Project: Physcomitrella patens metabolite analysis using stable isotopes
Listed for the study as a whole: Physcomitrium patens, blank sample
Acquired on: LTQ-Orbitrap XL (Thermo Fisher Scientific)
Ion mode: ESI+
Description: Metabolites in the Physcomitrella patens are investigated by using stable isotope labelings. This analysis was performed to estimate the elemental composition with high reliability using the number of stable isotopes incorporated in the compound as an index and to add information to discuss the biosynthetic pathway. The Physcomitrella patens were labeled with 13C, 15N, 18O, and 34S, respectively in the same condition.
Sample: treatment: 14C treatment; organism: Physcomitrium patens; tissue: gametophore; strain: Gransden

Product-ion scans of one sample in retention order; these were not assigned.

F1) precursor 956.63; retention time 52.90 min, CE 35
335.27, 0.02
337.46, 0.03
505.50, 0.01
597.46, 0.13
615.45, 1.00
741.47, 0.02
759.36, 0.06
777.26, 0.01

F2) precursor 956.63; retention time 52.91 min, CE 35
340.44, 0.04
433.89, 0.03
558.70, 0.04
597.46, 0.07
615.45, 0.37
616.53, 1.00
660.20, 0.04
675.16, 0.07
829.13, 0.05
939.11, 0.04

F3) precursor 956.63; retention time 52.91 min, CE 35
337.68, 0.22
497.54, 0.22
513.31, 0.20
571.51, 0.46
589.57, 1.00
613.47, 0.17
616.37, 0.84
617.56, 0.60
800.27, 0.18
940.52, 0.40

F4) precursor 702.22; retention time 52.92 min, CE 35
223.08, 0.14
267.09, 0.16
281.13, 0.21
341.21, 0.24
355.10, 0.36
371.04, 0.47
429.09, 0.86
444.94, 1.00
666.52, 0.78
683.40, 0.14

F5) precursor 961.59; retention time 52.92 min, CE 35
347.25, 0.01
405.29, 0.02
519.43, 0.05
521.37, 0.07
681.40, 0.95
683.28, 1.00
684.41, 0.07
799.53, 0.11
800.55, 0.01

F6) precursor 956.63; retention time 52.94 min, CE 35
335.40, 0.02
337.23, 0.03
491.52, 0.01
597.50, 0.15
615.43, 1.00
741.45, 0.02
759.41, 0.05

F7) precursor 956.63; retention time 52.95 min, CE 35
335.22, 0.04
383.26, 0.04
504.63, 0.04
506.06, 0.05
598.27, 0.14
615.42, 0.44
616.58, 1.00
742.80, 0.04
760.24, 0.06
939.75, 0.06

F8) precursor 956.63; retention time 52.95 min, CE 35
309.17, 0.28
429.85, 0.23
571.52, 0.85
589.40, 1.00
616.74, 0.63
617.60, 0.27
681.44, 0.26
813.60, 0.27
861.15, 0.25
940.76, 0.23

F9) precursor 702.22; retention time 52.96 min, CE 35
267.18, 0.14
281.16, 0.21
297.09, 0.16
341.10, 0.16
355.19, 0.33
371.06, 0.51
429.04, 1.00
445.01, 0.78
666.46, 0.78
685.12, 0.15

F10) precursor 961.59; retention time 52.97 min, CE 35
347.15, 0.02
405.25, 0.02
519.45, 0.06
521.35, 0.06
681.39, 0.94
682.34, 0.08
683.43, 1.00
684.47, 0.08
799.50, 0.13
800.57, 0.02

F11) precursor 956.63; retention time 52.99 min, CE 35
372.14, 0.07
480.78, 0.06
506.00, 0.05
598.52, 0.10
606.47, 0.05
615.52, 0.27
616.54, 1.00
649.33, 0.06
760.61, 0.05
899.46, 0.09

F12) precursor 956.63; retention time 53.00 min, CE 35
430.57, 0.22
571.80, 0.23
588.96, 0.47
598.53, 0.22
616.52, 0.41
617.48, 1.00
702.25, 0.18
802.17, 0.19
898.56, 0.35
941.04, 0.25

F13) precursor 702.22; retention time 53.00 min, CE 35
267.05, 0.16
281.15, 0.20
297.06, 0.17
340.99, 0.19
355.03, 0.34
371.15, 0.48
429.00, 1.00
445.00, 0.89
666.47, 0.69
683.88, 0.17

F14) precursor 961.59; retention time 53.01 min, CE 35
347.21, 0.01
405.17, 0.03
519.33, 0.05
521.39, 0.05
681.43, 0.91
683.27, 1.00
684.38, 0.10
799.55, 0.11
800.57, 0.01

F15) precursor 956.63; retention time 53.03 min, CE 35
335.27, 0.02
337.27, 0.03
597.58, 0.14
615.47, 1.00
741.32, 0.01
759.37, 0.05
776.98, 0.01

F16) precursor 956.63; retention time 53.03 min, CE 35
433.09, 0.06
492.36, 0.05
597.54, 0.07
598.33, 0.17
615.49, 0.49
616.55, 1.00
685.33, 0.07
759.22, 0.05
938.60, 0.07
939.88, 0.05

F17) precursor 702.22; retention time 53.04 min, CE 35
223.08, 0.15
267.09, 0.18
281.10, 0.25
341.02, 0.22
355.15, 0.34
370.98, 0.52
428.90, 0.98
444.90, 1.00
666.02, 0.20
666.64, 0.54

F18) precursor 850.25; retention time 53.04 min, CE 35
267.07, 0.16
281.19, 0.27
341.17, 0.18
355.03, 1.00
370.91, 0.25
429.10, 0.17
444.88, 0.23
502.84, 0.16
814.00, 0.39
814.67, 0.48

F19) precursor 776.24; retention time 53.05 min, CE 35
267.04, 0.16
281.18, 0.68
341.14, 0.24
355.08, 0.27
371.04, 0.43
429.09, 0.52
445.01, 0.45
502.84, 1.00
739.71, 0.14
740.44, 0.78

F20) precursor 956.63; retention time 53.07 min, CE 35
335.35, 0.02
337.37, 0.03
505.44, 0.01
523.52, 0.01
597.52, 0.14
615.48, 1.00
741.46, 0.01
759.35, 0.06
777.12, 0.01

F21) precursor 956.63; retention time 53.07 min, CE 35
327.38, 0.09
431.24, 0.14
531.11, 0.11
598.61, 0.09
614.83, 0.25
615.56, 0.55
616.53, 1.00
673.32, 0.11
827.38, 0.09
939.00, 0.18

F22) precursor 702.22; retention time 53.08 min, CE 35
223.15, 0.12
267.07, 0.15
281.15, 0.16
297.04, 0.11
341.16, 0.22
355.13, 0.31
370.94, 0.44
428.98, 1.00
444.99, 0.81
666.51, 0.59

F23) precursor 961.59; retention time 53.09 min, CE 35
347.16, 0.01
405.24, 0.02
519.44, 0.05
521.29, 0.06
681.40, 0.99
683.32, 1.00
684.44, 0.08
799.55, 0.11
800.53, 0.01

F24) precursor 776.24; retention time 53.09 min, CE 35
281.10, 0.83
297.00, 0.16
355.17, 0.30
370.98, 0.29
428.93, 0.73
444.93, 0.34
502.85, 1.00
518.84, 0.17
740.07, 0.35
740.69, 0.63

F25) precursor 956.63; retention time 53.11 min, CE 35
335.38, 0.03
337.36, 0.02
505.45, 0.01
597.47, 0.15
615.43, 1.00
741.36, 0.01
759.37, 0.06
777.28, 0.01

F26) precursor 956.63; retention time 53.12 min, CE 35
375.28, 0.09
432.18, 0.07
524.59, 0.06
615.53, 0.53
616.55, 1.00
675.39, 0.08
688.29, 0.07
725.49, 0.15
788.58, 0.09
938.59, 0.08

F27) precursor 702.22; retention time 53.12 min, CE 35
223.17, 0.15
281.15, 0.15
296.98, 0.16
341.09, 0.20
355.09, 0.30
370.95, 0.46
429.03, 1.00
444.91, 0.88
666.58, 0.67
683.36, 0.16

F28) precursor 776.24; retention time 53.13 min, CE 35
281.16, 0.68
296.96, 0.17
355.05, 0.20
370.98, 0.41
428.93, 0.42
445.13, 0.24
502.50, 0.31
503.15, 0.60
518.95, 0.28
740.39, 1.00

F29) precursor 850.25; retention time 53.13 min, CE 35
251.02, 0.15
267.01, 0.22
281.14, 0.34
355.08, 1.00
371.09, 0.28
429.04, 0.31
445.07, 0.24
502.86, 0.23
813.60, 0.15
814.35, 0.76

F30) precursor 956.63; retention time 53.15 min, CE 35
335.27, 0.02
337.40, 0.03
491.46, 0.01
505.47, 0.01
597.60, 0.15
615.48, 1.00
741.44, 0.01
759.31, 0.05
777.09, 0.01

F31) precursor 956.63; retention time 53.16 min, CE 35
376.29, 0.13
581.26, 0.13
615.51, 0.56
616.55, 1.00
629.46, 0.16
673.50, 0.24
675.29, 0.22
777.66, 0.15
893.45, 0.15
939.11, 0.14

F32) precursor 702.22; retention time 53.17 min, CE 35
223.21, 0.15
281.14, 0.19
341.05, 0.19
355.11, 0.25
370.98, 0.39
429.05, 1.00
444.91, 0.72
665.80, 0.27
666.60, 0.47
683.80, 0.22

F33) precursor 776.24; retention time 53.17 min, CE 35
281.16, 1.00
341.13, 0.28
355.07, 0.42
370.95, 0.47
428.86, 0.70
445.05, 0.31
502.48, 0.54
503.10, 0.56
518.78, 0.44
740.51, 0.97

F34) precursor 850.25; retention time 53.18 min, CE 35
267.06, 0.17
281.09, 0.37
355.06, 1.00
371.09, 0.19
429.07, 0.25
444.99, 0.31
502.85, 0.37
813.42, 0.18
814.52, 1.00
833.43, 0.19

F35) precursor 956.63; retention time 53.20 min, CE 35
335.42, 0.02
337.32, 0.04
523.49, 0.01
597.59, 0.13
615.46, 1.00
759.36, 0.06

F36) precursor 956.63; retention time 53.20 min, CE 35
337.20, 0.11
357.98, 0.08
523.38, 0.07
598.39, 0.11
615.41, 0.41
616.66, 1.00
647.82, 0.10
703.67, 0.11
842.05, 0.12
939.36, 0.09

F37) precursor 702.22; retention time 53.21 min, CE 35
223.11, 0.15
267.10, 0.16
281.14, 0.28
341.17, 0.14
355.20, 0.32
370.99, 0.42
429.09, 1.00
444.92, 0.85
666.56, 0.54
683.38, 0.16

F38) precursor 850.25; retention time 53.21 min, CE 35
267.14, 0.21
281.12, 0.38
341.20, 0.18
355.17, 1.00
371.05, 0.25
429.13, 0.22
445.08, 0.21
502.75, 0.14
814.07, 0.57
814.69, 0.49

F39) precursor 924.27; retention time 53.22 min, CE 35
281.09, 0.15
341.12, 0.16
354.95, 0.10
428.94, 0.52
657.48, 0.31
658.50, 0.13
668.42, 0.10
669.27, 0.16
888.30, 1.00
907.50, 0.10

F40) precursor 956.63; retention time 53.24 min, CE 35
335.33, 0.02
337.39, 0.06
523.36, 0.01
597.46, 0.14
615.44, 1.00
741.35, 0.01
759.27, 0.08
777.10, 0.01

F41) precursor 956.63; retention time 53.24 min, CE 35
576.07, 0.14
597.66, 0.14
598.72, 0.22
615.59, 0.66
616.44, 1.00
676.65, 0.19
700.46, 0.26
794.66, 0.17
938.95, 0.30
939.83, 0.32

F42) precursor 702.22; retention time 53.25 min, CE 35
223.14, 0.22
281.16, 0.25
296.93, 0.18
341.08, 0.20
355.07, 0.44
370.95, 0.67
429.11, 1.00
444.93, 0.99
666.47, 0.96
683.30, 0.20

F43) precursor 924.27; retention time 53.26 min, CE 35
341.10, 0.17
355.09, 0.23
370.73, 0.14
428.91, 0.56
657.50, 0.42
669.38, 0.14
683.64, 0.10
887.31, 0.18
888.45, 1.00
907.39, 0.20

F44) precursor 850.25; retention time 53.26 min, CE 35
267.16, 0.15
281.12, 0.38
355.06, 1.00
371.09, 0.34
429.12, 0.24
444.91, 0.33
502.97, 0.17
576.58, 0.16
814.35, 0.91
833.03, 0.19

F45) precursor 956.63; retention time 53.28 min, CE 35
335.36, 0.02
337.27, 0.08
523.57, 0.02
597.51, 0.15
615.48, 1.00
741.52, 0.01
759.36, 0.08

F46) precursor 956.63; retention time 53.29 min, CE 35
310.44, 0.10
524.67, 0.14
598.27, 0.23
615.61, 0.36
616.55, 1.00
645.87, 0.13
667.14, 0.11
920.46, 0.10
939.12, 0.15
940.05, 0.11

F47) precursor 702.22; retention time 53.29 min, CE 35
223.17, 0.14
281.03, 0.18
341.06, 0.21
355.06, 0.33
370.99, 0.55
429.04, 1.00
444.91, 0.99
665.72, 0.16
666.70, 0.54
683.35, 0.16

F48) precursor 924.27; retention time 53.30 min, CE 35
281.10, 0.21
340.94, 0.20
355.11, 0.70
428.99, 0.73
657.43, 0.50
668.89, 0.25
697.53, 0.46
887.93, 0.98
888.64, 1.00
907.06, 0.27

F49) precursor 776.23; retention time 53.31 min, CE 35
281.05, 0.91
341.15, 0.29
355.15, 0.39
371.10, 0.48
428.58, 0.23
429.18, 0.47
445.02, 0.29
502.90, 1.00
518.95, 0.22
740.39, 0.95

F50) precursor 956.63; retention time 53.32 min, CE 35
335.32, 0.02
337.35, 0.10
339.39, 0.01
523.49, 0.01
597.46, 0.16
615.44, 1.00
741.49, 0.01
759.25, 0.07
777.39, 0.01

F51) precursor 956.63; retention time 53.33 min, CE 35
337.33, 0.38
338.34, 0.12
358.01, 0.11
598.61, 0.15
615.55, 0.27
616.50, 1.00
760.13, 0.22
872.14, 0.11
922.43, 0.12
938.92, 0.15

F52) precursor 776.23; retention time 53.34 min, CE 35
267.13, 0.20
281.19, 0.74
355.13, 0.31
371.11, 0.41
429.05, 0.38
444.85, 0.28
502.84, 0.76
518.82, 0.22
740.41, 1.00
759.09, 0.25

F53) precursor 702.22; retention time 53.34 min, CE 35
223.09, 0.12
281.21, 0.13
297.02, 0.12
341.11, 0.20
355.22, 0.37
371.10, 0.32
429.03, 1.00
444.91, 0.69
666.59, 0.78
683.33, 0.16

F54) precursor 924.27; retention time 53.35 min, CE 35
355.21, 0.31
370.88, 0.20
428.99, 0.57
657.35, 0.32
669.36, 0.17
683.24, 0.14
697.39, 0.82
887.92, 1.00
888.61, 0.82
907.12, 0.28

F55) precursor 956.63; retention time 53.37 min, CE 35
335.28, 0.02
337.32, 0.12
505.46, 0.01
523.48, 0.01
541.40, 0.01
597.56, 0.15
615.44, 1.00
741.35, 0.01
759.28, 0.08

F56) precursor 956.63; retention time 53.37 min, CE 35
316.38, 0.13
335.39, 0.17
524.87, 0.16
598.71, 0.13
615.62, 0.90
616.50, 1.00
675.40, 0.25
676.38, 0.15
895.48, 0.15
939.76, 0.27

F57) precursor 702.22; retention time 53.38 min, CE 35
266.99, 0.15
281.21, 0.17
297.04, 0.17
341.22, 0.17
355.13, 0.26
371.02, 0.52
429.10, 1.00
444.93, 0.83
666.47, 0.70
683.42, 0.15

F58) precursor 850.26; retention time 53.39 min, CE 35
267.23, 0.22
281.11, 0.23
341.11, 0.24
355.04, 1.00
371.04, 0.22
445.04, 0.23
502.90, 0.20
813.83, 0.48
814.66, 0.81
833.31, 0.18

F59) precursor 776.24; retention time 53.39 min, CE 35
267.12, 0.21
281.09, 0.78
341.00, 0.23
355.34, 0.21
370.97, 0.47
429.10, 0.44
445.01, 0.37
502.79, 1.00
740.12, 0.45
740.74, 0.35

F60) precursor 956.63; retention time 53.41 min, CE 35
335.39, 0.02
337.34, 0.13
517.50, 0.01
523.46, 0.02
597.48, 0.15
615.46, 1.00
741.42, 0.01
758.75, 0.01
759.40, 0.07
776.91, 0.02

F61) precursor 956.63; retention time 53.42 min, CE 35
337.33, 0.09
338.42, 0.10
341.23, 0.10
432.18, 0.19
433.61, 0.13
597.96, 0.10
598.78, 0.21
615.51, 0.37
616.55, 1.00
763.33, 0.09

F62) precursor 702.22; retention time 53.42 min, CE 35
267.12, 0.14
281.13, 0.22
297.09, 0.11
341.03, 0.17
355.12, 0.29
370.99, 0.49
429.10, 1.00
444.96, 0.75
665.85, 0.22
666.60, 0.48

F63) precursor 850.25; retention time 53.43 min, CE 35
281.08, 0.44
341.17, 0.14
355.08, 1.00
371.02, 0.28
429.07, 0.22
445.02, 0.19
502.75, 0.16
813.87, 0.34
814.72, 0.52
832.76, 0.15

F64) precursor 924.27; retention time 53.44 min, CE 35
325.14, 0.26
341.07, 0.37
355.20, 0.36
429.09, 0.91
643.46, 0.29
683.53, 0.26
697.63, 1.00
887.90, 0.86
888.67, 0.91
907.37, 0.29

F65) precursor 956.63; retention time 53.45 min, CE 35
335.35, 0.02
337.25, 0.11
503.50, 0.01
523.53, 0.01
597.45, 0.15
615.47, 1.00
758.82, 0.02
759.52, 0.04

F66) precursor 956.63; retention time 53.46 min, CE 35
328.79, 0.14
338.43, 0.21
499.50, 0.15
598.56, 0.21
615.61, 1.00
616.53, 0.82
669.92, 0.18
686.04, 0.15
939.39, 0.23
956.91, 0.15

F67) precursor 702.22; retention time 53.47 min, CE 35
267.16, 0.14
281.06, 0.19
297.03, 0.13
341.07, 0.18
355.12, 0.41
370.95, 0.55
429.02, 1.00
444.93, 0.90
666.56, 0.82
683.39, 0.15

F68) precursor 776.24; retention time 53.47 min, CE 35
281.06, 0.99
341.12, 0.39
355.17, 0.51
371.03, 0.46
429.06, 0.97
444.84, 0.33
502.84, 1.00
518.81, 0.36
739.98, 0.46
740.68, 0.94

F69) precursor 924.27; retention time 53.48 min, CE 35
355.06, 0.28
429.12, 1.00
444.82, 0.20
643.36, 0.40
669.28, 0.37
683.43, 0.25
697.45, 0.56
887.71, 0.79
888.51, 0.80
907.13, 0.38

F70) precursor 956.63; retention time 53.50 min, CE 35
335.40, 0.02
337.28, 0.13
523.44, 0.02
596.96, 0.01
597.61, 0.14
615.46, 1.00
741.54, 0.01
759.35, 0.07

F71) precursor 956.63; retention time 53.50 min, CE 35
327.21, 0.06
337.48, 0.09
430.41, 0.23
441.20, 0.08
598.52, 0.13
615.43, 0.63
616.54, 1.00
687.33, 0.16
760.69, 0.09
825.28, 0.08

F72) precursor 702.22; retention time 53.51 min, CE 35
267.12, 0.20
280.98, 0.19
341.03, 0.21
355.05, 0.28
371.12, 0.44
429.05, 0.96
444.90, 1.00
665.72, 0.19
666.66, 0.69
684.07, 0.17

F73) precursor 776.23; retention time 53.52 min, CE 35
281.18, 0.65
296.92, 0.20
341.13, 0.28
355.11, 0.27
371.03, 0.46
429.08, 0.68
444.89, 0.39
502.82, 1.00
739.98, 0.52
740.77, 0.62

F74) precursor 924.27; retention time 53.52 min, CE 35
341.06, 0.27
355.13, 0.32
429.08, 0.67
643.39, 0.18
657.33, 0.21
683.38, 0.20
697.50, 0.27
887.91, 0.47
888.69, 1.00
907.16, 0.20

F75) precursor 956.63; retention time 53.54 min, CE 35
335.34, 0.02
337.30, 0.11
505.29, 0.01
517.52, 0.01
523.43, 0.01
597.56, 0.16
615.45, 1.00
758.74, 0.01
759.36, 0.07
777.21, 0.02

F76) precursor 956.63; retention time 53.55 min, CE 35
338.55, 0.18
380.52, 0.13
597.45, 0.12
615.52, 0.61
616.58, 1.00
785.85, 0.13
814.80, 0.15
867.43, 0.16
893.30, 0.13
939.04, 0.31

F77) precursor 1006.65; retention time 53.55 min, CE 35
361.43, 0.44
565.80, 0.13
647.56, 0.14
665.32, 1.00
665.92, 0.16
685.82, 0.21
686.59, 0.34
687.54, 0.14
749.40, 0.29
987.74, 0.31

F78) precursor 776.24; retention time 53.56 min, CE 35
267.17, 0.20
281.09, 1.00
296.97, 0.20
355.10, 0.54
371.13, 0.60
429.03, 0.71
445.00, 0.77
502.97, 0.73
740.03, 0.54
740.71, 0.86

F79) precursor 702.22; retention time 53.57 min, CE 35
281.12, 0.19
296.94, 0.21
341.18, 0.22
355.09, 0.47
370.99, 0.54
429.04, 1.00
444.95, 0.90
666.47, 0.63
683.10, 0.23
684.35, 0.19

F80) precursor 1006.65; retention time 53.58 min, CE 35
359.29, 0.03
361.36, 0.47
363.31, 0.08
523.28, 0.06
555.56, 0.05
573.49, 0.08
647.51, 0.15
665.47, 1.00
809.25, 0.16
827.18, 0.04

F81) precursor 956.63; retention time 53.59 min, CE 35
335.47, 0.05
337.39, 0.15
523.45, 0.08
597.45, 0.17
614.81, 0.25
615.59, 1.00
759.20, 0.13
777.29, 0.05
875.27, 0.05
937.34, 0.04

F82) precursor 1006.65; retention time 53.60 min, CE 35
361.38, 1.00
664.87, 0.53
665.73, 0.83
666.56, 0.65
686.45, 0.73
696.36, 0.97
749.43, 0.51
774.87, 0.64
895.39, 0.68
896.91, 0.53

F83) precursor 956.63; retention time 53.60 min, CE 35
337.27, 0.14
345.07, 0.12
523.34, 0.11
597.56, 0.21
615.72, 0.43
616.43, 1.00
701.16, 0.12
795.94, 0.15
893.68, 0.14
920.36, 0.11

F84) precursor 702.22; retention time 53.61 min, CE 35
223.14, 0.16
281.15, 0.18
341.05, 0.21
355.10, 0.25
371.00, 0.46
428.99, 1.00
444.97, 0.74
666.19, 0.39
666.86, 0.34
683.52, 0.16

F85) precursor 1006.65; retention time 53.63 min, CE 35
359.25, 0.03
361.35, 0.45
363.38, 0.06
523.26, 0.06
555.66, 0.05
573.60, 0.10
647.64, 0.18
665.48, 1.00
809.32, 0.17
827.22, 0.04

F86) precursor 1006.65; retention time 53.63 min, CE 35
358.96, 0.40
361.27, 0.46
665.54, 0.90
666.44, 1.00
695.46, 0.47
749.86, 0.84
843.76, 0.38
895.34, 0.77
925.07, 0.63
989.47, 0.67

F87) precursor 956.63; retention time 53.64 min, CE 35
335.21, 0.08
337.31, 0.17
341.14, 0.06
357.08, 0.06
431.25, 0.05
597.49, 0.19
614.90, 0.17
615.52, 1.00
737.74, 0.05
759.33, 0.20

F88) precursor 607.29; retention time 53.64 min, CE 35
461.35, 0.01
473.37, 0.02
515.21, 0.02
547.36, 1.00
548.30, 0.23
575.37, 0.05
576.29, 0.01
579.27, 0.02

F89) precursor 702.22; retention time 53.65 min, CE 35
223.02, 0.15
267.05, 0.15
281.25, 0.22
297.00, 0.15
355.02, 0.37
371.08, 0.49
429.06, 1.00
444.88, 0.98
666.50, 0.62
683.40, 0.16

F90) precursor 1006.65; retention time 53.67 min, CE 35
361.36, 0.43
363.36, 0.05
523.38, 0.05
555.50, 0.05
573.46, 0.09
647.49, 0.14
665.46, 1.00
791.57, 0.03
809.29, 0.18
827.32, 0.04

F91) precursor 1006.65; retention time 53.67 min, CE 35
359.42, 0.21
361.20, 0.44
387.89, 0.21
647.35, 0.21
648.24, 0.20
665.34, 0.72
666.59, 0.93
695.34, 1.00
895.28, 0.35
960.92, 0.28

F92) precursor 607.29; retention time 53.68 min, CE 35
461.37, 0.01
473.27, 0.02
515.25, 0.01
547.38, 1.00
548.34, 0.25
575.27, 0.06
576.40, 0.02
579.35, 0.02

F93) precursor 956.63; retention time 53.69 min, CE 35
337.35, 0.13
341.17, 0.07
371.25, 0.06
373.12, 0.08
596.89, 0.09
615.51, 1.00
668.89, 0.07
892.92, 0.06
937.65, 0.14
940.77, 0.07

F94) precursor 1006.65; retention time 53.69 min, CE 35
481.72, 0.29
524.36, 0.33
695.49, 1.00
728.83, 0.25
749.55, 0.67
890.44, 0.32
895.72, 0.38
896.60, 0.36
945.65, 0.28
963.42, 0.26

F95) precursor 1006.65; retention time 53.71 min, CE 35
359.40, 0.03
361.33, 0.45
363.36, 0.07
523.22, 0.05
555.46, 0.05
573.53, 0.09
647.55, 0.17
665.44, 1.00
809.38, 0.16
827.21, 0.03

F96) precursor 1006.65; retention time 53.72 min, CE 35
361.28, 0.44
405.54, 0.21
549.72, 0.19
555.48, 0.28
647.67, 0.24
665.50, 1.00
666.53, 0.84
695.32, 0.56
895.68, 0.58
989.45, 0.44

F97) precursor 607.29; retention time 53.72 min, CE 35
461.40, 0.01
473.44, 0.02
515.11, 0.01
547.33, 1.00
548.36, 0.27
575.36, 0.06
576.33, 0.02
579.32, 0.02

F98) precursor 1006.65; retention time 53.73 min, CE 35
438.30, 0.43
549.29, 0.48
682.53, 0.91
686.65, 0.44
695.71, 0.85
749.37, 1.00
750.65, 0.46
895.50, 0.95
896.78, 0.68
990.23, 0.51

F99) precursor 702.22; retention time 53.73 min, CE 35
281.11, 0.21
296.97, 0.15
341.11, 0.17
355.15, 0.38
370.95, 0.52
428.99, 1.00
444.96, 0.98
665.63, 0.17
666.63, 0.63
683.63, 0.18

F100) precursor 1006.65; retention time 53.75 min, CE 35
359.32, 0.04
361.30, 0.46
363.30, 0.05
523.30, 0.05
555.48, 0.05
573.45, 0.07
647.50, 0.15
665.44, 1.00
809.30, 0.17
827.38, 0.04

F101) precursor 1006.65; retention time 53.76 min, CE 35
361.30, 0.52
665.51, 1.00
666.69, 0.45
677.42, 0.28
695.50, 0.37
696.60, 0.21
750.58, 0.28
895.53, 0.40
896.66, 0.39
946.59, 0.25

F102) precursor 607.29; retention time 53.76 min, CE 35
461.40, 0.01
473.33, 0.02
515.28, 0.01
547.36, 1.00
548.33, 0.26
575.37, 0.06
576.35, 0.02
579.41, 0.02

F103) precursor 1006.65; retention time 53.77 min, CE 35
643.92, 0.34
666.87, 0.48
692.64, 0.38
695.37, 1.00
720.00, 0.26
728.74, 0.28
750.53, 0.26
895.69, 0.35
896.80, 0.31
991.17, 0.27

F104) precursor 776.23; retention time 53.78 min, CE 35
281.20, 0.56
297.25, 0.13
341.06, 0.23
355.27, 0.28
371.02, 0.44
428.99, 0.51
445.01, 0.36
502.86, 1.00
739.46, 0.14
740.42, 0.92

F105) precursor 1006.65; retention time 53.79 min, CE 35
361.31, 0.47
363.35, 0.05
523.37, 0.05
555.53, 0.05
573.52, 0.08
647.45, 0.15
665.42, 1.00
808.77, 0.03
809.42, 0.16
826.70, 0.04

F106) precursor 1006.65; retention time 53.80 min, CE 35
461.51, 0.35
647.40, 1.00
665.47, 0.70
666.35, 0.40
695.43, 0.98
749.71, 0.43
832.48, 0.48
895.58, 0.40
919.75, 0.48
925.57, 0.62

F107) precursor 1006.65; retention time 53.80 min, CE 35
327.36, 0.30
648.71, 0.27
666.67, 0.23
682.20, 0.36
695.44, 1.00
696.52, 0.46
749.53, 0.60
771.91, 0.31
895.61, 0.25
896.76, 0.30

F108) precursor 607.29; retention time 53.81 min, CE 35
461.36, 0.01
473.42, 0.02
515.33, 0.01
547.38, 1.00
548.35, 0.24
575.33, 0.06
576.30, 0.01
579.36, 0.02

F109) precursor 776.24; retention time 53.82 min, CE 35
281.17, 0.96
341.16, 0.20
355.16, 0.42
371.06, 0.61
429.14, 0.68
445.06, 0.44
502.98, 1.00
518.80, 0.31
740.28, 0.73
740.91, 0.37

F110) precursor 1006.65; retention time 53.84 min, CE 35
361.34, 0.46
363.22, 0.06
523.37, 0.06
555.47, 0.06
573.43, 0.11
647.44, 0.17
664.87, 0.09
665.48, 1.00
809.33, 0.22
826.99, 0.05

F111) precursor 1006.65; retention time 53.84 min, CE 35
361.33, 0.51
648.74, 0.27
665.63, 1.00
666.68, 0.65
695.53, 0.28
749.55, 0.14
895.53, 0.30
933.68, 0.17
972.77, 0.15
988.30, 0.14

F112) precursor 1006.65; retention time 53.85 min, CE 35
496.10, 0.61
686.32, 0.55
695.30, 0.97
717.50, 0.62
752.13, 0.39
804.63, 0.64
807.79, 0.61
827.92, 0.55
895.51, 0.50
896.61, 1.00

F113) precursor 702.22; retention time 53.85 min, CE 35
267.14, 0.16
281.11, 0.17
341.14, 0.23
355.15, 0.29
370.93, 0.50
429.00, 1.00
444.90, 0.86
665.86, 0.28
666.61, 0.42
683.48, 0.17

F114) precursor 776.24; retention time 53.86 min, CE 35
281.20, 0.90
340.99, 0.42
355.15, 0.51
370.97, 0.64
429.11, 0.64
444.90, 0.36
502.89, 1.00
518.83, 0.20
739.83, 0.36
740.55, 0.87

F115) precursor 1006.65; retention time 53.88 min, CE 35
359.37, 0.03
361.33, 0.43
363.33, 0.06
523.21, 0.04
555.49, 0.04
573.46, 0.08
647.53, 0.17
665.45, 1.00
809.37, 0.14
827.06, 0.05

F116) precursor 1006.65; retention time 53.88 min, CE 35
361.39, 0.40
495.65, 0.41
573.77, 0.26
647.35, 0.28
648.52, 0.66
665.34, 0.93
666.44, 1.00
681.60, 0.27
695.61, 0.26
749.45, 0.34

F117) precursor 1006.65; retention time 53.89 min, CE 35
361.38, 0.55
495.42, 0.65
665.50, 0.54
688.78, 0.66
695.42, 0.97
749.32, 0.48
750.38, 0.45
896.70, 0.57
944.42, 0.43
991.18, 1.00

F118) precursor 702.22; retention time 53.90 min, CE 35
267.10, 0.16
281.10, 0.21
341.12, 0.27
355.01, 0.36
371.09, 0.40
428.96, 1.00
444.86, 0.89
666.54, 0.77
683.92, 0.17
685.14, 0.15
